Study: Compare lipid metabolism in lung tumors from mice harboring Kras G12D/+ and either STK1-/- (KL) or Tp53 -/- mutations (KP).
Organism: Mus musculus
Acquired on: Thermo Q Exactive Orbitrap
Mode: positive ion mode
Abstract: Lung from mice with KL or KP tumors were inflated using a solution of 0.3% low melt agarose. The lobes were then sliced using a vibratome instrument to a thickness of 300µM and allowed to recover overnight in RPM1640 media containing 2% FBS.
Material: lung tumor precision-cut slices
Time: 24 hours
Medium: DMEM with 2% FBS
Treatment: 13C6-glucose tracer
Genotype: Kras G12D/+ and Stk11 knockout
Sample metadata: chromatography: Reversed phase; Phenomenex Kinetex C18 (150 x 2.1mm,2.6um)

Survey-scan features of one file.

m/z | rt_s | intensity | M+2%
704.598 | 716 | 4.8e6 | -
1480.036 | 716 | 4.0e6 | 57
728.562 | 716 | 2.1e6 | -
1513.137 | 716 | 1.8e6 | -
576.506 | 716 | 1.7e6 | -
749.553 | 716 | 1.5e6 | -
747.546 | 716 | 1.4e6 | -
1510.130 | 716 | 1.2e6 | -
1504.034 | 716 | 1.2e6 | 101
1463.030 | 716 | 1.1e6 | -
602.513 | 716 | 1.1e6 | -
753.566 | 716 | 4.9e6 | -
731.573 | 716 | 4.8e6 | -
842.626 | 716 | 4.4e6 | -
648.495 | 716 | 2.8e6 | -
1472.066 | 716 | 2.0e6 | -
699.582 | 716 | 1.6e6 | -
1449.069 | 716 | 1.4e6 | -
728.522 | 716 | 1.1e6 | -
599.487 | 716 | 9.2e5 | -
724.549 | 716 | 9.0e5 | -
707.596 | 716 | 8.0e5 | -
735.586 | 716 | 7.5e5 | -
754.572 | 717 | 5.0e6 | -
700.587 | 717 | 4.7e6 | 106
1456.036 | 717 | 4.1e6 | 52
751.559 | 717 | 3.3e6 | -
1483.047 | 717 | 2.9e6 | -
706.606 | 717 | 2.8e6 | 27
752.562 | 717 | 2.8e6 | -
772.528 | 717 | 2.4e6 | -
750.556 | 717 | 1.8e6 | -
800.579 | 717 | 1.7e6 | -
1384.109 | 717 | 1.5e6 | -
741.583 | 717 | 1.4e6 | -
1460.152 | 717 | 1.3e6 | 110
725.551 | 717 | 1.2e6 | -
882.601 | 717 | 9.7e5 | -
739.508 | 717 | 9.0e5 | -
770.569 | 717 | 8.2e5 | -
755.574 | 717 | 6.0e6 | 68
729.565 | 717 | 4.0e6 | -
575.503 | 717 | 3.5e6 | -
727.558 | 717 | 2.5e6 | -
1424.104 | 717 | 1.9e6 | -
1432.036 | 717 | 1.6e6 | -
726.556 | 717 | 1.5e6 | -
709.616 | 717 | 1.2e6 | -
1464.165 | 717 | 9.9e5 | -
713.561 | 717 | 9.3e5 | -
1548.093 | 718 | 3.6e6 | -
727.537 | 718 | 3.3e6 | -
698.579 | 718 | 3.3e6 | -
1572.100 | 718 | 1.2e6 | -
815.562 | 718 | 9.4e5 | -
793.547 | 718 | 6.6e6 | 20
1504.132 | 718 | 5.8e6 | 48
698.511 | 718 | 2.3e6 | -
827.647 | 718 | 1.9e6 | -
710.512 | 718 | 1.9e6 | -
738.505 | 718 | 1.8e6 | -
763.625 | 718 | 1.6e6 | -
1511.160 | 718 | 9.1e5 | -
1464.040 | 718 | 9.0e5 | -
714.541 | 718 | 8.0e5 | -
715.636 | 718 | 6.2e5 | -
1616.159 | 719 | 4.1e6 | 66
823.635 | 719 | 3.4e6 | 81
1528.123 | 719 | 2.7e6 | -
830.566 | 719 | 2.6e6 | -
822.632 | 719 | 2.1e6 | -
522.597 | 719 | 1.8e6 | -
1448.066 | 719 | 1.7e6 | -
1575.113 | 719 | 1.6e6 | -
817.613 | 719 | 1.5e6 | -
1438.121 | 719 | 1.4e6 | -
650.511 | 719 | 1.1e6 | -
1487.078 | 719 | 8.6e5 | -
627.534 | 719 | 8.0e5 | -
754.595 | 719 | 7.5e5 | -
804.589 | 719 | 7.3e5 | -
718.564 | 720 | 4.7e6 | -
742.572 | 720 | 3.8e6 | -
788.543 | 720 | 1.8e6 | -
820.625 | 720 | 1.7e6 | -
838.558 | 720 | 1.6e6 | -
1534.159 | 720 | 1.6e6 | -
794.593 | 720 | 1.4e6 | -
757.607 | 720 | 1.4e6 | -
1573.103 | 720 | 1.1e6 | -
756.603 | 720 | 9.6e5 | -
755.599 | 720 | 7.9e5 | -
1622.181 | 720 | 6.6e5 | -
1594.163 | 720 | 5.6e6 | 69
1572.170 | 720 | 3.7e6 | -
772.558 | 720 | 1.1e6 | -
1475.126 | 721 | 5.0e6 | -
1530.143 | 721 | 4.2e6 | 51
1551.110 | 721 | 3.1e6 | 82
1597.177 | 721 | 2.0e6 | -
1574.110 | 721 | 1.7e6 | -
625.519 | 721 | 1.5e6 | -
1507.051 | 721 | 1.5e6 | -
1512.097 | 721 | 1.4e6 | -
1577.123 | 721 | 1.1e6 | -
1486.072 | 721 | 1.1e6 | -
605.550 | 721 | 9.3e5 | -
712.527 | 721 | 9.3e5 | -
750.532 | 721 | 6.5e5 | -
709.550 | 721 | 6.4e6 | 14
812.543 | 721 | 3.5e6 | -
840.575 | 721 | 3.2e6 | -
1498.124 | 721 | 2.2e6 | -
719.606 | 721 | 2.2e6 | -
859.604 | 721 | 1.3e6 | -
1462.118 | 721 | 1.3e6 | -
1532.066 | 721 | 1.2e6 | -
859.653 | 721 | 1.2e6 | -
861.610 | 721 | 1.2e6 | -
868.641 | 721 | 1.0e6 | -
700.527 | 721 | 9.6e5 | -
778.538 | 721 | 7.7e5 | -
1409.115 | 721 | 7.5e5 | -
1457.078 | 721 | 6.9e5 | -
824.579 | 721 | 6.5e5 | -
704.522 | 722 | 3.4e6 | -
750.543 | 722 | 1.7e6 | -
781.591 | 722 | 1.7e6 | -
788.519 | 722 | 1.6e6 | -
837.546 | 722 | 1.5e6 | -
544.457 | 722 | 1.3e6 | -
762.527 | 722 | 1.1e6 | -
1432.110 | 722 | 9.8e5 | -
531.462 | 722 | 9.2e5 | -
715.568 | 722 | 8.3e5 | -
796.584 | 722 | 6.8e6 | 14
1476.134 | 722 | 5.4e6 | -
780.589 | 722 | 1.9e6 | -
730.537 | 722 | 1.6e6 | -
738.540 | 722 | 1.3e6 | -
779.582 | 722 | 1.2e6 | -
696.494 | 722 | 7.8e5 | -
686.552 | 722 | 7.0e5 | -
837.610 | 723 | 3.5e6 | 21
740.555 | 723 | 2.6e6 | -
1434.124 | 723 | 2.5e6 | -
858.600 | 723 | 2.4e6 | -
1522.116 | 723 | 1.9e6 | -
730.616 | 723 | 1.8e6 | -
1464.137 | 723 | 1.7e6 | -
814.559 | 723 | 1.7e6 | -
1461.103 | 723 | 1.6e6 | -
754.536 | 723 | 1.5e6 | -
728.609 | 723 | 1.5e6 | -
799.594 | 723 | 1.5e6 | -
601.519 | 723 | 1.4e6 | -
729.612 | 723 | 1.3e6 | -
1440.040 | 723 | 1.3e6 | -
774.543 | 723 | 1.2e6 | -
1456.075 | 723 | 1.1e6 | -
727.607 | 723 | 1.1e6 | -
533.493 | 723 | 1.1e6 | -
1460.099 | 723 | 1.0e6 | -
818.606 | 723 | 1.0e6 | -
1433.077 | 723 | 1.0e6 | -
705.563 | 723 | 9.7e5 | -
726.602 | 723 | 8.1e5 | -
776.598 | 723 | 7.6e5 | -
773.588 | 723 | 4.0e6 | -
1508.139 | 723 | 3.9e6 | 46
1436.140 | 723 | 3.2e6 | 30
1574.149 | 723 | 3.1e6 | 71
801.642 | 723 | 2.9e6 | 73
1458.090 | 723 | 1.9e6 | -
823.594 | 723 | 1.8e6 | -
795.621 | 723 | 1.8e6 | -
733.626 | 723 | 1.2e6 | -
1483.144 | 723 | 1.1e6 | -
839.562 | 723 | 1.1e6 | -
657.234 | 723 | 9.9e5 | -
1536.134 | 723 | 8.5e5 | -
1507.175 | 723 | 7.1e5 | -
1480.127 | 724 | 3.2e6 | -
797.628 | 724 | 2.9e6 | -
796.625 | 724 | 2.0e6 | -
800.638 | 724 | 2.0e6 | -
1531.189 | 724 | 1.3e6 | -
1335.850 | 724 | 1.2e6 | -
1408.074 | 724 | 4.5e6 | -
1465.173 | 724 | 3.4e6 | 67
1476.096 | 724 | 3.1e6 | -
1533.197 | 724 | 1.8e6 | -
1440.098 | 724 | 1.7e6 | -
1411.086 | 724 | 1.5e6 | -
676.527 | 725 | 2.8e6 | -
1426.117 | 725 | 1.3e6 | -
1462.167 | 725 | 1.6e6 | 84
1516.291 | 725 | 1.2e6 | -
1450.081 | 725 | 9.2e5 | -
1533.106 | 725 | 8.9e5 | -
